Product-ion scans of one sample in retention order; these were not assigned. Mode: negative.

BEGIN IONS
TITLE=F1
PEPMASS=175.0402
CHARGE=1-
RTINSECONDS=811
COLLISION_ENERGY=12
101.0037 19
101.9776 3
103.0159 5
119.0146 24
132.9940 6
134.9762 12
135.0288 5
136.9317 8
138.9284 4
139.9237 4
154.9457 9
156.9408 13
159.0079 7
175.0393 100
END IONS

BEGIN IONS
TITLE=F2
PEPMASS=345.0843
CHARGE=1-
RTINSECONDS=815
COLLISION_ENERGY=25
107.0318 12
119.0146 100
121.0130 17
121.0271 12
143.0276 19
165.1140 15
170.0935 12
212.0500 16
245.0927 35
246.0919 20
253.0353 32
268.2281 17
291.1055 13
345.0826 63
END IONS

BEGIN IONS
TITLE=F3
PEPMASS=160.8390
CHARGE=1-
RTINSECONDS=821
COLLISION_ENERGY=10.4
118.0283 6
118.9765 10
120.1052 1
145.8844 5
160.8391 100
END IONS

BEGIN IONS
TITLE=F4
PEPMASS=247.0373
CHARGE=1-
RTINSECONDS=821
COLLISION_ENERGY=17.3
119.0100 44
132.9692 59
155.9867 26
158.0291 56
167.0662 55
167.9908 100
175.0074 53
175.0396 33
232.0576 58
END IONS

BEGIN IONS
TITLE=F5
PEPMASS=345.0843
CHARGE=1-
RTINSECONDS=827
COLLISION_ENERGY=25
115.0476 26
118.0281 29
119.0136 100
120.0128 22
121.0294 27
157.0235 16
165.9672 15
169.0749 20
184.0577 15
237.0381 16
245.0931 13
253.0343 61
254.0370 24
318.9816 16
END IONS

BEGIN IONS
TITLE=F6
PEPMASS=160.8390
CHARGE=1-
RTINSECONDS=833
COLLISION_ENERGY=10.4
119.0176 7
144.8854 3
160.8383 100
END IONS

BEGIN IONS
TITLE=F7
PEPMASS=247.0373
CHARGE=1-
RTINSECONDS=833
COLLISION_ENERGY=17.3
129.0160 28
147.0266 32
158.0030 37
160.0485 53
175.0393 97
187.0019 100
192.9635 28
201.0664 19
END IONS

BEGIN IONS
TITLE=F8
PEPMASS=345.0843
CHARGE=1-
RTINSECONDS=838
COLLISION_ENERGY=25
100.0361 22
111.0051 13
119.0109 100
120.0113 31
121.0004 29
146.0263 20
159.0546 18
211.0583 32
234.9759 18
237.0383 28
245.0930 20
253.0352 48
254.0315 18
345.0847 55
END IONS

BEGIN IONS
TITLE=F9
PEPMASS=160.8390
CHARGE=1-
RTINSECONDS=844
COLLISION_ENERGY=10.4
160.8221 25
160.8372 100
161.2091 4
END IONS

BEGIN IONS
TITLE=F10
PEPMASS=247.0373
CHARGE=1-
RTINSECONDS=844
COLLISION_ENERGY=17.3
136.9890 38
161.9888 100
165.8173 13
175.0673 35
192.9511 41
210.9719 18
END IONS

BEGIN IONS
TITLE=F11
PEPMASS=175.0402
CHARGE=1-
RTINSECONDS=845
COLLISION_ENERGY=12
101.0034 11
107.0324 9
116.9975 7
117.0336 7
119.0138 18
130.9563 12
133.9939 9
134.9725 14
136.9140 7
138.9308 11
142.9941 9
145.0315 12
156.9389 7
175.0385 100
END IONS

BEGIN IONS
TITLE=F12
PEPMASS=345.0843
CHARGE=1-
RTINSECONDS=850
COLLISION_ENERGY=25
114.9733 11
119.0131 100
211.0623 12
224.0309 10
225.0408 14
237.0428 13
238.0417 15
242.0932 10
243.1144 10
245.0904 38
246.0801 12
253.0311 22
291.0818 9
345.0864 39
END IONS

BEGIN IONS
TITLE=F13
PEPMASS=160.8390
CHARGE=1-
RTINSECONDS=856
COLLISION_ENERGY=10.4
119.0100 16
119.4359 13
160.8381 100
END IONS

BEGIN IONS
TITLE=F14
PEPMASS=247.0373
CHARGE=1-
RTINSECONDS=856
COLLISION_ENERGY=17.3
160.0505 37
175.0375 100
176.0477 20
192.9631 32
210.9713 48
219.8425 22
END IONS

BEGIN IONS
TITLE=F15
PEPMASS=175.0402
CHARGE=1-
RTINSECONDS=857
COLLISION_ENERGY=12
101.0030 10
101.0584 3
105.0278 11
108.0157 3
115.0178 5
116.9790 3
119.0145 12
132.9944 8
133.9963 7
134.9702 6
138.9294 7
146.9966 3
156.9406 4
175.0395 100
END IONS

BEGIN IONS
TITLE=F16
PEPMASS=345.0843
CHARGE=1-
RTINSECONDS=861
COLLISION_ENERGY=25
101.0584 13
115.0475 15
119.0134 100
134.0353 16
149.1785 15
153.0484 18
160.8210 21
165.0876 25
168.9574 18
168.9846 21
189.0113 26
198.0384 17
253.0340 15
345.0818 83
END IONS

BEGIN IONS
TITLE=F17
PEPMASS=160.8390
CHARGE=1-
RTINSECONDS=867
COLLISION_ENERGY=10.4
106.8121 9
118.0256 75
134.9723 18
160.8396 100
END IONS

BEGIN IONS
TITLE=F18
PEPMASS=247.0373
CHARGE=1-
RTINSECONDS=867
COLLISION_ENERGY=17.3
101.0620 45
132.0235 52
132.0674 62
132.0830 24
160.0705 42
162.0281 100
174.9509 12
175.0404 66
194.9762 8
210.9699 26
217.8444 28
232.0613 77
END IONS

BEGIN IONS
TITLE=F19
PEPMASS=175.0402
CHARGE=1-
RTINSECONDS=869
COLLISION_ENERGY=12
101.0045 16
102.9809 3
104.9848 5
115.0027 5
119.0142 12
128.9491 6
132.0484 4
134.9726 13
136.9347 5
137.9210 4
141.8673 3
155.9441 4
156.9381 5
175.0400 100
END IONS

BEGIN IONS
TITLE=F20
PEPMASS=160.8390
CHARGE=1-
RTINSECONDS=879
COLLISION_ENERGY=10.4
118.0360 12
118.9954 5
145.8882 9
160.8372 100
END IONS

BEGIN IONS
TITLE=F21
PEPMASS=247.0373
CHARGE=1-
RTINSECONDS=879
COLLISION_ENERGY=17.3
144.0394 71
154.0100 59
157.0402 23
173.0735 46
175.0166 89
177.0223 100
205.0406 71
210.9672 79
228.9304 28
END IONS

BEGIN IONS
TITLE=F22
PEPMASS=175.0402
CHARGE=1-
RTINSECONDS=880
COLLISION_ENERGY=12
101.0051 14
101.9642 12
104.9848 7
116.9967 8
119.0144 56
130.9622 7
132.9170 6
132.9900 7
133.0294 10
134.9723 17
138.9380 8
143.0152 10
159.0069 11
175.0381 100
END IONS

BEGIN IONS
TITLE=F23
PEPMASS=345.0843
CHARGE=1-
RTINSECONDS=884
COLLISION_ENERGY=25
101.0649 10
102.8804 14
109.0368 8
118.0283 15
119.0144 100
161.0093 9
209.0387 8
210.0524 8
214.9138 8
237.0352 13
245.0882 24
253.0344 30
284.1434 11
345.0862 61
END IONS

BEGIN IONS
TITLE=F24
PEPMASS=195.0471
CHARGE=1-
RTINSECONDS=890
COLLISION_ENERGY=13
134.9702 3
135.9742 2
154.9409 3
160.8383 100
162.8353 39
END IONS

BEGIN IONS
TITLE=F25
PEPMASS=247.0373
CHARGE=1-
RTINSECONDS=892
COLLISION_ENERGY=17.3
112.0312 37
150.9743 58
154.9404 34
175.0361 95
190.0443 35
192.9616 90
193.9601 46
210.9699 54
211.9709 100
218.8523 8
END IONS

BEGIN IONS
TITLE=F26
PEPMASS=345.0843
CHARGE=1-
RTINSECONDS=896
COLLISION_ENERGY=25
100.0739 26
107.0339 16
114.0497 27
115.0476 15
117.0205 21
119.0141 90
121.0259 20
134.9886 13
137.0228 16
245.0887 17
253.0349 33
292.0866 13
301.0751 12
345.0840 100
END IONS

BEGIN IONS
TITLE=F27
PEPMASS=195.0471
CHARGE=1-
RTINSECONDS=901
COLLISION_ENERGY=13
119.0069 3
129.0174 4
158.8435 2
160.8387 100
161.8405 3
162.8360 38
163.8327 2
195.0468 5
END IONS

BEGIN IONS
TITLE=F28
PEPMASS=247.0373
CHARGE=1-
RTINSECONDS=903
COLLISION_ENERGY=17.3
111.0789 25
117.0062 19
207.0292 100
210.9561 17
212.9643 49
END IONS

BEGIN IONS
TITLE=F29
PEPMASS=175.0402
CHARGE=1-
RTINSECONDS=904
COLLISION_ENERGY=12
101.0033 9
102.9857 5
119.0142 35
120.0150 4
130.9610 5
132.9950 7
134.9716 12
136.9313 10
137.9336 4
143.0041 4
145.0273 4
156.9390 9
157.9236 5
175.0399 100
END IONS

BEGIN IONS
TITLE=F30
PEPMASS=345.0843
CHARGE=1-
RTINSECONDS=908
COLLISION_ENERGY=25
107.0352 25
108.0530 37
110.9924 18
115.0476 16
119.0143 100
155.0318 18
163.0020 18
224.0255 16
245.0926 39
246.0863 17
253.0338 65
291.0403 16
291.0936 16
345.0835 89
END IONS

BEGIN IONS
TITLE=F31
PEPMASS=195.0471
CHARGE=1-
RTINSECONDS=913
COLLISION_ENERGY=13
119.0065 3
129.0162 6
134.9724 5
135.9749 2
158.8441 4
159.0282 2
160.8387 100
161.8289 4
162.8171 5
162.8352 27
163.8146 2
178.8656 3
END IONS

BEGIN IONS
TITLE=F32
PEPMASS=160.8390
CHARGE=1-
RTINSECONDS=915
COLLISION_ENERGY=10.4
118.0291 20
143.8848 15
160.8377 100
END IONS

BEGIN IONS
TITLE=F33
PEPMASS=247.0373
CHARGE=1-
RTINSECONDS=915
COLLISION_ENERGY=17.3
107.0966 34
124.0730 100
175.0396 61
END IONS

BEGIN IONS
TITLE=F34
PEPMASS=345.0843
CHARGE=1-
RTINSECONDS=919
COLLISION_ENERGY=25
107.0237 9
119.0145 100
129.9955 8
132.9926 11
164.0311 9
172.0949 7
194.9858 12
225.0407 11
245.0926 9
246.0919 11
291.0997 9
322.7337 18
330.8624 9
345.0816 19
END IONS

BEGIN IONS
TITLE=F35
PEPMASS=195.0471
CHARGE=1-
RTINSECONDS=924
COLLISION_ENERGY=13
110.9979 2
128.9962 2
129.0167 8
134.9726 5
152.9919 3
160.0178 3
160.8151 5
160.8385 100
161.8377 2
162.8057 4
162.8362 42
178.8654 4
END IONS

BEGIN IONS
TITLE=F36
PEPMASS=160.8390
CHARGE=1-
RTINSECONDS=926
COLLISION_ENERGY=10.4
160.8372 100
END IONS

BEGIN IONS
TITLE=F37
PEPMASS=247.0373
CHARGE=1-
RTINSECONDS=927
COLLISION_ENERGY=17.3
118.9645 70
175.0396 99
176.0453 30
190.0488 100
191.0103 74
205.1239 83
END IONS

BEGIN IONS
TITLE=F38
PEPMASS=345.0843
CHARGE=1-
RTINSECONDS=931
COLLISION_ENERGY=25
119.0160 100
122.0297 47
157.0818 24
167.9991 30
171.0958 36
225.0341 33
237.0864 33
245.0865 68
246.0980 37
247.0870 40
253.0381 34
255.0367 30
326.9347 37
338.1477 33
END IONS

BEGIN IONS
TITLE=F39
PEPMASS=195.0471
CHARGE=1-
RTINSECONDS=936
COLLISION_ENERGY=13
108.9892 2
129.0161 3
160.8384 100
162.8353 39
178.8611 3
195.0468 3
END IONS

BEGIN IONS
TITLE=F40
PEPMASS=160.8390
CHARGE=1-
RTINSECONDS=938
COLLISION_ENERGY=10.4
118.0093 14
118.9969 11
143.8632 2
160.8388 100
END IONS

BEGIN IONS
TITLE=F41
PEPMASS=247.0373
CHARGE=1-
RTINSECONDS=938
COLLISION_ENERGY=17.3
111.0064 54
147.0043 100
192.9587 32
193.9612 28
226.9863 23
END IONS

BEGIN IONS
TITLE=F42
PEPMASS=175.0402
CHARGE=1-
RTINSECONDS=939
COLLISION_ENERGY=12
101.0053 42
102.9855 4
103.0111 6
104.9970 4
119.0148 38
120.0189 5
130.9612 5
132.9933 5
134.9733 12
136.9363 11
138.9287 12
143.0090 5
155.0139 7
175.0399 100
END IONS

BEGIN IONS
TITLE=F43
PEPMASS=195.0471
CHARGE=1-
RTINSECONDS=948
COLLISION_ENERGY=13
119.0152 2
129.0150 2
134.9724 3
158.8437 4
160.8387 100
161.8380 2
162.8364 32
195.0448 3
END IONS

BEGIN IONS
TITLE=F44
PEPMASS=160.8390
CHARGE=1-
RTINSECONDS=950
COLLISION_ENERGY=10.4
106.0291 6
118.0284 17
119.0290 3
134.9726 16
146.9668 1
160.8393 100
END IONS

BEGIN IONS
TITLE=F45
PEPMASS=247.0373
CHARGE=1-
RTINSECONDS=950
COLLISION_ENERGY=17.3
147.0090 71
151.1697 26
184.0341 88
230.8497 100
END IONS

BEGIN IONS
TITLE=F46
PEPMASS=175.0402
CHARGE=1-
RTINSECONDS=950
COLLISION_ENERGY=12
101.0059 12
119.0149 23
120.0112 5
132.9130 5
132.9970 13
134.9745 12
134.9923 4
135.0261 7
136.9334 18
138.9268 13
139.9279 4
145.0234 8
161.0059 5
175.0396 100
END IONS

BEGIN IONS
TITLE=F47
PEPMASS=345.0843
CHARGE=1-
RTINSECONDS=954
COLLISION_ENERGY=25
100.0334 28
115.0303 24
118.0094 35
118.9935 27
119.0143 100
120.0135 27
186.0484 21
212.0651 19
222.8367 19
228.0238 23
245.0917 42
246.0842 30
274.8697 25
345.0825 61
END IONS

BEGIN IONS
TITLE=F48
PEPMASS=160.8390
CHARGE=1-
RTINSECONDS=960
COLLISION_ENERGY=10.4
118.0275 10
119.0366 14
160.8380 100
END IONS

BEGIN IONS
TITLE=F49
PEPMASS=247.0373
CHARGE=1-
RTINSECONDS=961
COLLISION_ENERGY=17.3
111.0015 87
145.0105 34
154.9443 46
156.0824 53
161.0191 100
175.0350 62
176.0407 73
176.1008 27
185.1761 70
193.9564 46
194.9565 21
203.0394 47
210.9715 32
212.9586 29
END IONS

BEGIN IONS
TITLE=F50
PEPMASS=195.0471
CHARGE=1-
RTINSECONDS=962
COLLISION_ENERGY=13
119.0140 4
134.9729 2
158.8412 2
159.0087 3
160.8388 100
162.8353 37
END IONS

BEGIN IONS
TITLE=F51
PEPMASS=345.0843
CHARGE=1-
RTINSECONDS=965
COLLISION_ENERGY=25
101.0194 19
118.0249 15
119.0146 100
119.9921 14
120.0143 21
121.0247 17
145.0479 14
209.0442 22
217.1609 16
245.0967 13
253.0337 19
254.0368 16
292.0867 11
345.0800 46
END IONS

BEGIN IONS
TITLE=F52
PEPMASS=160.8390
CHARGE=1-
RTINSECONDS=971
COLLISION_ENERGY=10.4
160.8385 100
END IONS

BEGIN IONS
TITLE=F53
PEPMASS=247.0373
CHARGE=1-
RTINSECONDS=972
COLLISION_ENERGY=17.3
112.0201 100
175.0396 87
210.9713 36
212.9636 67
END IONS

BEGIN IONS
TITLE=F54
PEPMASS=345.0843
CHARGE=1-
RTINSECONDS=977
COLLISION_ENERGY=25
119.0130 100
135.0288 21
145.0443 24
167.0381 32
174.9967 30
217.0976 34
224.9958 20
245.0962 27
253.0311 35
294.2090 20
303.1087 19
315.0640 20
330.9036 18
345.0847 88
END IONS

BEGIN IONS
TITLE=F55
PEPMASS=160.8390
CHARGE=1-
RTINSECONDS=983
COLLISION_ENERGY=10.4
118.0153 36
119.0056 51
134.9757 21
143.8849 27
160.8366 100
END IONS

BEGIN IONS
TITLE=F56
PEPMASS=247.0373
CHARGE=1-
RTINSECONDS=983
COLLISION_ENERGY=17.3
101.0060 22
102.0585 5
111.0015 100
111.0236 11
136.9290 23
147.0049 54
161.0898 22
175.0233 39
175.0419 34
192.9584 26
END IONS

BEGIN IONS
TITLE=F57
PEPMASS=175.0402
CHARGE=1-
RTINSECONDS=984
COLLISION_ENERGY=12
100.9815 7
101.0028 11
117.0016 4
119.0125 14
132.9843 3
134.0156 5
134.9722 5
136.9282 4
138.9290 10
143.0087 9
154.9438 7
156.9372 6
158.9314 4
175.0405 100
END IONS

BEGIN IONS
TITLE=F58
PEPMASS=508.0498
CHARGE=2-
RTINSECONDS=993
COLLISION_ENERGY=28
419.5625 5
420.0710 36
420.5697 12
421.0760 16
486.0540 5
511.1348 6
783.1367 6
811.1349 11
812.1450 6
814.1309 7
840.1387 100
841.1414 58
842.1458 21
843.1453 10
END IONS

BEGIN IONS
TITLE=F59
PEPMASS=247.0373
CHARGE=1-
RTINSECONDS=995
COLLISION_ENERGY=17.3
175.0304 21
192.1089 100
205.0603 25
206.0041 44
206.9715 44
END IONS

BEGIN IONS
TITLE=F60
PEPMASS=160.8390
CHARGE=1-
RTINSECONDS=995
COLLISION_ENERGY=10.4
116.0413 16
118.0205 26
119.0102 24
160.8384 100
END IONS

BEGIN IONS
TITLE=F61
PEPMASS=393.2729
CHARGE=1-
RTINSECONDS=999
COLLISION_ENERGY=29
115.0355 27
119.0104 47
159.8900 45
165.0871 48
170.0543 28
175.0400 100
179.0285 38
181.0751 44
218.0085 44
304.1121 28
322.8427 35
339.1602 47
350.1425 33
377.0874 34
END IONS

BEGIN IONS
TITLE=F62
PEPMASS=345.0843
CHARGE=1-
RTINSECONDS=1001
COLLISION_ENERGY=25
107.0357 15
119.0142 66
121.0219 42
129.0555 18
152.0416 24
179.8634 15
183.0419 16
185.1162 26
225.0410 24
245.0909 19
246.0917 21
253.0324 48
254.0646 26
345.0801 100
END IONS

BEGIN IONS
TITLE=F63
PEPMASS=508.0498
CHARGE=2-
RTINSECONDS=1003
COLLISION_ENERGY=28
118.0253 7
406.0645 7
420.0731 26
420.5750 19
463.3932 5
811.1417 8
812.1313 9
813.1500 7
839.1380 6
840.1404 100
841.0607 6
841.1405 53
842.1431 17
991.7630 6
END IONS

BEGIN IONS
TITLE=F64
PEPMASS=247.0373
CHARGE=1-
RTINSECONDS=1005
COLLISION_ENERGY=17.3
108.9861 100
127.0026 30
129.8589 30
132.0087 93
155.0575 18
162.9920 26
163.0224 75
168.0668 36
229.0544 37
END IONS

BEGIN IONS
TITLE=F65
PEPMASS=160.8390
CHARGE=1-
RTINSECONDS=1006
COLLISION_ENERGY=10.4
101.0234 15
117.0316 25
118.0271 74
119.0104 34
160.8362 100
END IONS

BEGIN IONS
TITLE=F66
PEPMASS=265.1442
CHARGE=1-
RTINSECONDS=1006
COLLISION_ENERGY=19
100.0374 4
110.9881 5
111.0055 14
111.9907 8
112.0072 5
117.0056 6
135.0212 6
148.0071 5
166.9897 4
205.0116 5
207.0702 5
226.9928 5
250.0622 4
265.1413 100
END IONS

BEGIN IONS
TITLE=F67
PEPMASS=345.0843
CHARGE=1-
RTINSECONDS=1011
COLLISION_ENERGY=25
115.0437 20
119.0147 100
121.0244 32
162.9961 26
166.9667 21
173.0781 16
193.0031 20
245.0904 52
253.0337 53
263.1005 18
279.9739 27
286.0012 17
303.1024 20
345.0841 71
END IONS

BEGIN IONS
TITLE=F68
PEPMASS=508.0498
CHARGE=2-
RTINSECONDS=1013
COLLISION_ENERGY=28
134.0214 7
353.4361 6
357.5937 6
361.9690 5
420.0679 52
420.5687 13
591.0892 6
796.1453 9
797.1139 6
811.1368 11
812.1375 8
840.1418 100
841.1454 61
842.1381 24
END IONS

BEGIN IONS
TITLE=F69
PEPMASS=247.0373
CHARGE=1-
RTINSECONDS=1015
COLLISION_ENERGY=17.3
113.0580 76
119.0176 69
136.9349 45
140.9429 47
161.9960 76
192.9587 59
204.0150 100
204.0349 71
212.9737 11
228.9859 7
234.0401 54
END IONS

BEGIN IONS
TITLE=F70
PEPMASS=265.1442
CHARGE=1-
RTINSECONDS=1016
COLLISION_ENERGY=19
129.0997 7
130.9930 5
177.0122 4
179.1032 3
203.0531 3
207.0399 4
207.0762 4
216.9833 3
229.0136 7
239.0795 4
247.9971 6
248.0290 3
250.0236 3
265.1413 100
END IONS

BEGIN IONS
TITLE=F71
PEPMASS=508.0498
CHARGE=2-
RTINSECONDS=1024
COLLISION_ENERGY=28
398.0711 6
405.5616 7
419.5625 7
420.0674 33
420.5697 21
768.1646 6
796.1519 6
811.1400 10
812.1404 8
813.1528 7
840.1423 100
841.1454 47
842.1487 9
843.1479 7
END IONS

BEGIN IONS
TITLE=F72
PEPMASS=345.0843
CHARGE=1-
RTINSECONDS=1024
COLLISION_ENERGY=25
101.0574 27
117.0170 25
119.0138 100
121.0204 16
124.0149 18
138.9206 20
145.0482 16
188.9862 18
209.9857 17
237.0342 22
245.0864 30
254.0069 15
288.1198 23
345.0799 46
END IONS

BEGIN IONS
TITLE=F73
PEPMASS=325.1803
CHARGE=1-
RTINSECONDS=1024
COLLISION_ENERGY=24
132.9863 5
167.0112 4
175.0399 6
183.0089 60
184.0123 10
197.0237 7
199.0030 4
238.0202 5
238.0464 22
253.0181 13
254.0193 5
255.0148 4
308.9931 6
325.1795 100
END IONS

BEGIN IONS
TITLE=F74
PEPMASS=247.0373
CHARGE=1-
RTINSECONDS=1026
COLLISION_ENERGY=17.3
116.8359 8
116.9976 62
175.0307 100
175.0620 16
189.8186 19
203.0412 18
211.0219 39
232.0574 39
END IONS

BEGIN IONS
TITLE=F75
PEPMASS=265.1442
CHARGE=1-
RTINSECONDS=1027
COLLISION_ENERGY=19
107.0194 3
111.0051 6
111.0147 2
114.0153 4
147.0055 15
147.1146 4
150.9830 7
163.0001 5
178.9883 3
185.0741 3
225.0095 2
244.9786 3
247.9961 3
265.1438 100
END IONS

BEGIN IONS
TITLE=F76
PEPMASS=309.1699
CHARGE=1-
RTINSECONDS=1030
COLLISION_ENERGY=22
118.9798 7
119.0481 9
128.1423 5
132.9934 9
140.9900 4
151.0347 5
170.0007 7
183.0093 100
184.0155 34
193.0507 4
197.0235 7
221.1509 7
265.3199 5
309.1695 76
END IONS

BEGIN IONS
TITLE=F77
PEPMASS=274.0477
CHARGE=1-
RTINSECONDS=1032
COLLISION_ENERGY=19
100.9185 48
119.0101 50
125.0562 92
140.9919 51
151.0172 63
171.8891 53
201.9066 67
202.0503 80
203.0561 54
207.0003 52
216.9865 100
217.0121 54
227.0088 50
240.9056 54
END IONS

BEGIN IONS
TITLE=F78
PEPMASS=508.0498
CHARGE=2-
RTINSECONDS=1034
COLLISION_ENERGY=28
294.5380 9
364.4037 6
407.0192 6
410.9906 9
420.0701 43
420.5679 22
421.0757 7
428.5646 6
796.1505 7
811.1306 7
812.1406 8
840.1407 100
841.1413 44
842.1445 18
END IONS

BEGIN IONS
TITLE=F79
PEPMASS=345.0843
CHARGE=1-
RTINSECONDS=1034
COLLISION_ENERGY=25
106.0076 28
119.0130 61
120.0140 15
121.0128 26
131.0488 15
134.9839 28
158.0638 21
253.0363 30
256.9766 15
285.0078 15
304.9777 13
306.0009 16
315.0510 13
345.0828 100
END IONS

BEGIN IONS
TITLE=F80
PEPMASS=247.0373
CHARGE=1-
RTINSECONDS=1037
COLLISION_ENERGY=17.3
117.9850 100
120.0016 46
175.0396 39
176.0162 21
192.9305 23
210.9662 73
229.1539 48
END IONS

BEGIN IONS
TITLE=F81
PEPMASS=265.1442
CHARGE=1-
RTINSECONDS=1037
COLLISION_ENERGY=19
108.9823 2
109.9596 5
111.0071 3
135.0288 4
150.8669 1
155.0050 1
170.8877 1
172.0164 4
175.0420 6
238.1114 4
246.0424 3
265.1429 100
END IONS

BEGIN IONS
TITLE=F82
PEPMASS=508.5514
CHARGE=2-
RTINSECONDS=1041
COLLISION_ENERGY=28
118.0272 14
297.1486 13
405.5690 8
407.0782 7
420.0642 21
420.5707 33
421.0633 8
421.0798 7
811.1429 12
812.1390 13
813.1285 9
840.1396 100
841.1447 61
842.1506 33
END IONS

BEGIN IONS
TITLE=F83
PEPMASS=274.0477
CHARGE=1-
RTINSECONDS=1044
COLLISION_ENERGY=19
101.0564 63
111.0088 46
117.9914 70
125.0568 100
148.9704 54
161.0014 62
162.0319 53
164.9889 55
170.0040 69
175.0571 44
214.9126 56
220.1425 44
234.9680 49
257.9144 59
END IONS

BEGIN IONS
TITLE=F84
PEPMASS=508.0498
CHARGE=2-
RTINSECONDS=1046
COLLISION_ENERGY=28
355.0684 7
419.5691 8
420.0681 31
420.5734 10
421.0720 8
796.1457 8
811.1354 8
812.1405 14
839.1274 7
839.9987 8
840.0805 11
840.1404 100
841.1448 37
842.1460 15
END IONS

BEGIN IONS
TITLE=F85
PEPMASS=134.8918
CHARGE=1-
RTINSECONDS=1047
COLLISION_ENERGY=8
100.9224 14
108.0412 5
134.8913 100
END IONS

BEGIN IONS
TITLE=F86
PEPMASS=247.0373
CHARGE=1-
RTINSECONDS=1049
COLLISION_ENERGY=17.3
101.0200 83
124.8461 73
129.9992 62
134.0014 37
152.9746 62
186.0423 30
188.0137 96
192.9587 59
206.9743 73
216.0335 70
233.0027 100
END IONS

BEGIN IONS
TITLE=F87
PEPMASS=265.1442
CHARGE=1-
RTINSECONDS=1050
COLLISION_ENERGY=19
118.0320 4
151.0485 4
163.0001 4
173.0506 5
177.9911 3
178.0504 3
202.9926 5
216.9814 9
219.0021 11
222.9927 5
224.0762 3
265.1428 100
END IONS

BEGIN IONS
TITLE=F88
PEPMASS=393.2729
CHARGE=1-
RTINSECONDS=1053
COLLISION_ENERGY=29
108.9859 41
109.0404 100
132.0834 66
153.0178 43
165.0795 83
180.9859 45
194.9858 46
197.0772 68
225.0145 54
326.9730 39
349.3036 40
354.9820 42
366.0208 64
366.2196 55
END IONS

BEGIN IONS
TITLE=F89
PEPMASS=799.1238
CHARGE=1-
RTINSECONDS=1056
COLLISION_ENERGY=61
118.0262 20
264.9958 15
290.0282 18
355.0706 15
398.0696 16
424.0523 17
528.0777 68
529.0800 40
576.1069 18
604.1066 100
605.1111 43
607.1122 12
682.1426 14
711.1401 13
END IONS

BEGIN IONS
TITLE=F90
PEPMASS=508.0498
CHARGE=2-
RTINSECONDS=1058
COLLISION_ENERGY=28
118.0287 8
388.9249 6
405.5690 7
420.0284 10
420.0691 15
420.5688 21
797.1395 7
811.1423 12
812.1451 10
839.1339 11
840.1410 100
841.1406 59
842.1425 20
843.1569 7
END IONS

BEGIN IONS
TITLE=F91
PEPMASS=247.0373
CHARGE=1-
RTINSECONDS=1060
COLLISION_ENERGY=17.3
108.0211 18
123.9025 37
177.9771 29
186.0345 48
187.9803 55
219.0172 25
226.9885 100
228.9988 88
230.9237 54
END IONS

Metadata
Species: Homo sapiens
Instrument: Agilent 6550 QTOF
Material: follicular fluid
Method: HILIC negative mode
Clinical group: unexplained infertility
Sample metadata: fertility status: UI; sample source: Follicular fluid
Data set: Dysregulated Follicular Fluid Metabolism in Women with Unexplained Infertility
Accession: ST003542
